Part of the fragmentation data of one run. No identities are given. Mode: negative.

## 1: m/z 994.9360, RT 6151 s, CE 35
303.1605 0.12 | 376.0635 0.11 | 471.1790 0.10 | 532.4888 0.14 | 581.2388 0.13 | 707.7040 0.10 | 718.4960 0.08 | 788.3853 0.34 | 934.8768 0.24 | 974.9244 0.35 | 976.9338 0.52 | 977.6831 1.00 | 979.6979 0.35 | 991.4999 0.17

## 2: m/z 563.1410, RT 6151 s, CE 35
269.1500 1.00 | 311.1033 0.04 | 431.1423 0.23 | 443.2188 0.07 | 501.3007 0.06 | 518.8588 0.05 | 519.5362 0.10 | 543.1253 0.12 | 545.4909 0.14

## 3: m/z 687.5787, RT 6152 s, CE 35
641.6971 1.00 | 643.6269 0.02 | 669.4880 0.03

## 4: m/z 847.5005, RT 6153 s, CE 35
289.3291 0.07 | 595.3865 0.06 | 684.4534 0.04 | 685.5771 0.05 | 701.4182 0.15 | 702.5150 0.74 | 703.6177 1.00 | 785.0071 0.03 | 786.7928 0.03 | 788.7748 0.04 | 789.5903 0.07 | 791.7374 0.02 | 803.1314 0.11 | 804.9941 0.05 | 805.7298 0.03 | 813.3870 0.04 | 830.9368 0.14 | 831.8514 0.03 | 833.6904 0.07

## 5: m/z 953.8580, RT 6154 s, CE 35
699.6360 0.86 | 937.3369 0.03 | 937.9700 1.00

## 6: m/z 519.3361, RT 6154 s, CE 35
265.1647 0.15 | 266.1268 0.03 | 385.2432 0.09 | 463.4348 0.03 | 465.3680 0.03 | 475.3334 0.36 | 476.3578 0.12 | 477.4776 0.03 | 501.3588 1.00 | 502.4514 0.34 | 503.3885 0.43 | 504.3310 0.15

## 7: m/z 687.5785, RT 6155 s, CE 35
641.7238 1.00 | 643.2725 0.04 | 669.4608 0.05

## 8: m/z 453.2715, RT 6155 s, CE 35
393.4771 0.02 | 395.4425 0.03 | 407.3953 1.00 | 409.4418 0.05 | 434.8962 0.10

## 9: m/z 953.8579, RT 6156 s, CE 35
699.0225 0.07 | 699.6793 0.90 | 936.1313 0.03 | 937.3311 0.05 | 937.9643 1.00

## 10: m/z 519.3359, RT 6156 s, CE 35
265.0729 0.13 | 385.1627 0.05 | 463.2743 0.03 | 465.3526 0.04 | 475.3983 0.40 | 476.3505 0.12 | 477.3395 0.03 | 501.3451 1.00 | 502.3802 0.39 | 503.4244 0.43 | 504.3763 0.16

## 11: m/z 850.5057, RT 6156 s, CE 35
278.2939 0.14 | 289.1248 0.29 | 290.2747 0.11 | 526.3129 0.14 | 591.5873 0.11 | 607.8904 0.09 | 630.9426 0.11 | 685.7039 0.10 | 686.5558 0.13 | 689.6057 0.13 | 690.8871 0.21 | 692.4623 0.11 | 702.4195 0.31 | 703.6475 0.98 | 704.7167 1.00 | 761.8980 0.09 | 782.3950 0.17 | 786.3533 0.12 | 788.9291 0.24 | 789.7452 0.11 | 790.5187 0.24 | 803.3573 0.18 | 804.1537 0.50 | 805.7571 0.21 | 811.1987 0.09 | 831.5662 0.83 | 832.6304 0.98 | 833.9623 0.24

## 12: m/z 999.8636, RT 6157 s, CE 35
541.0406 0.12 | 609.6493 0.04 | 793.9769 0.05 | 815.7390 0.06 | 816.7628 0.05 | 824.8372 0.12 | 910.8048 0.21 | 925.8141 0.06 | 954.0569 0.07 | 956.5302 0.06 | 981.5402 0.57 | 982.6415 1.00

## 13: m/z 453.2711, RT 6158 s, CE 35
391.3885 0.13 | 393.3235 0.03 | 395.4200 0.04 | 407.3462 1.00 | 409.4536 0.06 | 434.8152 0.05 | 435.5300 0.21

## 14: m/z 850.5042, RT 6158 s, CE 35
277.2805 0.13 | 278.3346 0.19 | 507.8804 0.11 | 686.5143 0.15 | 702.2563 0.17 | 703.4511 0.53 | 704.4343 1.00 | 733.5735 0.10 | 742.0375 0.11 | 752.7354 0.09 | 760.1393 0.19 | 761.8185 0.11 | 782.5958 0.11 | 786.3092 0.23 | 787.8027 0.21 | 788.6699 0.15 | 789.7143 0.31 | 790.8652 0.11 | 791.7469 0.11 | 792.6973 0.09 | 804.3686 0.53 | 805.5854 0.36 | 806.7491 0.09 | 813.7646 0.11 | 815.8438 0.10 | 831.7235 0.95 | 832.8112 0.60 | 834.6993 0.31

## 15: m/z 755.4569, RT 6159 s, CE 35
404.9504 0.04 | 421.4183 0.04 | 427.3638 0.05 | 431.4957 0.04 | 501.5601 0.04 | 506.4627 0.04 | 511.2996 0.09 | 533.6584 0.04 | 541.5601 0.04 | 549.7934 0.04 | 581.4678 0.04 | 582.9413 0.04 | 621.0405 0.04 | 663.8127 0.05 | 666.4022 0.04 | 695.5584 0.06 | 697.6949 0.06 | 699.7076 0.08 | 701.5978 1.00 | 708.9511 0.06 | 709.5690 0.07 | 711.7166 0.09 | 717.3959 0.07 | 718.5486 0.08 | 719.6259 0.09 | 721.5740 0.05 | 736.5629 0.16 | 737.4958 0.11

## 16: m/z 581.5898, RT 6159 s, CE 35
188.9767 0.03 | 217.1288 0.04 | 281.0289 0.06 | 331.0667 0.04 | 381.1171 0.04 | 411.4457 0.06 | 465.4556 0.05 | 477.5404 0.04 | 479.4191 0.08 | 491.2712 0.04 | 493.3427 0.12 | 501.5900 0.04 | 507.4936 0.04 | 518.5669 0.07 | 519.4589 0.18 | 520.5080 0.06 | 521.5313 0.10 | 523.4385 0.10 | 527.4003 0.03 | 534.9135 0.06 | 535.6285 0.03 | 537.4709 0.23 | 545.2369 0.09 | 546.9461 0.04 | 547.6684 0.11 | 562.8387 0.15 | 563.4938 1.00 | 564.4388 0.05

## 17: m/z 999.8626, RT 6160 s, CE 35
579.7583 0.06 | 663.2725 0.04 | 790.1702 0.04 | 815.3196 0.05 | 854.0420 0.04 | 911.3038 0.04 | 926.0066 0.05 | 955.8552 0.05 | 964.0604 0.13 | 966.5435 0.22 | 981.7740 0.34 | 982.5304 0.96 | 989.3035 0.09 | 997.7323 0.05 | 999.8535 1.00

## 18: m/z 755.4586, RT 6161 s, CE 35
404.9455 0.03 | 413.2831 0.04 | 466.7950 0.03 | 471.5419 0.04 | 493.5695 0.04 | 497.5877 0.04 | 501.7225 0.02 | 511.5016 0.03 | 537.5090 0.03 | 577.5616 0.04 | 653.3574 0.03 | 663.7131 0.02 | 675.7341 0.03 | 684.4651 0.03 | 686.0545 0.04 | 694.6833 0.07 | 697.3190 0.06 | 699.4964 0.03 | 701.5335 1.00 | 708.7279 0.03 | 709.3734 0.08 | 711.5406 0.09 | 719.4854 0.02 | 720.9489 0.04 | 736.5997 0.05 | 737.6125 0.11 | 739.7050 0.03 | 747.2793 0.02

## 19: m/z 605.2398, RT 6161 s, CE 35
269.1648 0.13 | 473.2955 0.03 | 529.3566 1.00 | 545.1346 0.08 | 561.4225 0.07 | 563.1526 0.09 | 573.0720 0.27 | 587.5635 0.06

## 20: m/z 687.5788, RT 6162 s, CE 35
279.1321 0.06 | 389.1794 0.03 | 609.6981 0.02 | 616.5184 0.03 | 621.8727 0.03 | 627.5764 0.03 | 628.7469 0.04 | 629.6719 0.04 | 633.0327 0.03 | 641.6911 0.18 | 642.6464 1.00 | 643.4527 0.08 | 644.6807 0.07 | 652.6486 0.06 | 662.0261 0.02 | 669.5696 0.09 | 670.4292 0.07 | 671.8683 0.21 | 672.8540 0.02 | 682.2031 0.02

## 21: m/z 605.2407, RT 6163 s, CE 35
269.0777 0.13 | 473.1168 0.04 | 529.2319 1.00 | 545.3043 0.06 | 561.4609 0.05 | 563.2543 0.11 | 573.1441 0.26 | 587.6182 0.04

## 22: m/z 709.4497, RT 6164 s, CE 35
211.2102 0.11 | 279.2855 1.00 | 429.2523 0.06 | 447.2653 0.17 | 452.2983 0.02 | 514.9462 0.03 | 621.5966 0.02 | 647.6159 0.02 | 648.5826 0.04 | 649.5541 0.03 | 664.8868 0.05 | 674.6693 0.02 | 690.6362 0.15 | 691.5443 0.09

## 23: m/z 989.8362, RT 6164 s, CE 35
529.7039 0.14 | 550.8207 0.15 | 562.5647 0.20 | 607.7913 0.24 | 657.4202 0.11 | 671.6504 0.09 | 715.7213 0.16 | 803.3038 0.10 | 857.3055 0.13 | 901.5824 0.16 | 903.5555 0.25 | 910.9912 0.36 | 913.6464 0.08 | 915.5400 0.19 | 922.8228 0.14 | 944.8402 0.31 | 971.8643 1.00

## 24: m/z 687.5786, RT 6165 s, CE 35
337.4056 0.05 | 459.3787 0.04 | 517.5560 0.06 | 541.1398 0.10 | 545.4749 0.09 | 548.3380 0.06 | 575.1486 0.04 | 587.8277 0.05 | 595.3824 0.07 | 601.6822 0.08 | 605.2348 0.13 | 617.4312 0.09 | 621.8489 0.11 | 625.3728 0.06 | 627.3984 0.17 | 628.1566 0.05 | 629.0152 0.04 | 629.6356 0.19 | 631.7921 0.10 | 642.8242 0.16 | 643.6994 0.86 | 645.5851 0.84 | 648.9255 0.07 | 653.4415 0.13 | 657.4780 0.04 | 661.6472 0.06 | 670.0866 0.08 | 671.6039 1.00

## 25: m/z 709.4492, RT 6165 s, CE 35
211.2157 0.10 | 279.2242 1.00 | 429.2842 0.09 | 447.2441 0.17 | 455.1901 0.03 | 515.1645 0.03 | 579.5201 0.03 | 647.5516 0.02 | 648.9028 0.04 | 649.7259 0.03 | 665.5119 0.03 | 673.3312 0.02 | 674.6833 0.02 | 690.6611 0.13 | 691.7105 0.08

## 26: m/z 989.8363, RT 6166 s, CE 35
458.8419 0.32 | 604.0243 0.27 | 643.4915 0.90 | 675.3944 0.25 | 689.6929 0.41 | 727.3762 0.76 | 761.8610 0.46 | 769.3413 0.84 | 829.1936 0.73 | 910.0994 0.42 | 947.1400 0.19 | 961.6779 0.37 | 971.2253 1.00 | 971.8341 0.73

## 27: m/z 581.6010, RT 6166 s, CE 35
281.1093 0.05 | 285.2078 0.03 | 331.0648 0.05 | 381.2420 0.07 | 393.4462 0.03 | 395.4250 0.03 | 409.2662 0.03 | 423.4984 0.03 | 437.3884 0.04 | 465.4510 0.06 | 479.3762 0.03 | 493.4613 0.06 | 495.4539 0.05 | 501.5719 0.03 | 503.4577 0.05 | 507.5629 0.05 | 521.5191 0.18 | 522.8305 0.05 | 523.6234 0.14 | 535.5508 0.12 | 537.3522 0.28 | 538.2979 0.04 | 545.3972 0.11 | 547.1623 0.04 | 547.8266 0.05 | 563.4843 1.00 | 564.5674 0.08 | 566.4240 0.03

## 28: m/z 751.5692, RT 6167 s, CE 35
277.3041 0.15 | 533.8596 0.07 | 553.5066 0.07 | 565.9349 0.10 | 579.5299 0.07 | 621.6360 0.09 | 634.7437 0.07 | 647.7432 0.12 | 661.5466 0.16 | 662.7748 0.06 | 675.8030 0.07 | 676.6949 0.06 | 688.3867 0.15 | 689.3926 0.17 | 690.6851 0.19 | 691.5497 0.49 | 692.5959 0.17 | 693.6453 0.08 | 704.7018 0.11 | 705.4911 0.23 | 707.5435 0.31 | 715.5424 0.64 | 717.6400 0.12 | 719.2806 0.08 | 721.7540 0.10 | 731.0078 0.13 | 732.7178 0.85 | 733.6735 1.00

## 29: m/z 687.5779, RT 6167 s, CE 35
305.0553 0.06 | 435.2720 0.05 | 537.0586 0.05 | 562.8342 0.08 | 583.9000 0.09 | 589.5862 0.05 | 591.3266 0.06 | 601.1932 0.09 | 602.9517 0.11 | 605.1018 0.13 | 607.4990 0.07 | 609.6237 0.05 | 621.6221 0.04 | 627.6666 0.16 | 629.3163 0.30 | 631.6729 0.12 | 642.5934 0.20 | 643.6971 1.00 | 645.6067 0.86 | 647.7859 0.09 | 648.9473 0.06 | 653.4938 0.05 | 659.5765 0.04 | 661.5562 0.06 | 668.7095 0.07 | 670.9750 0.14 | 671.6801 0.79 | 673.4893 0.12

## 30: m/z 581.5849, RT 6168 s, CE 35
168.9657 0.02 | 281.0440 0.07 | 327.0410 0.03 | 330.9118 0.04 | 381.2059 0.03 | 397.2109 0.02 | 411.4269 0.05 | 437.4496 0.03 | 453.4039 0.04 | 465.4981 0.04 | 479.4590 0.03 | 493.5441 0.04 | 501.4517 0.05 | 503.3677 0.02 | 507.5994 0.05 | 519.5038 0.14 | 521.4146 0.09 | 523.4384 0.11 | 535.5351 0.10 | 536.8315 0.03 | 537.5044 0.21 | 539.5182 0.03 | 545.4368 0.09 | 547.4387 0.14 | 551.2033 0.03 | 553.5272 0.02 | 563.4875 1.00 | 564.5397 0.06

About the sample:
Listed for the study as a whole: Petroselinum crispum, blank sample
MS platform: LTQ-FT (Thermo Fisher Scientific)
This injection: tissue: shoot; cultivar: Paramount; organism: Petroselinum crispum; treatment: greenhouse grown
Data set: LC-MS analysis of parsley
Accession: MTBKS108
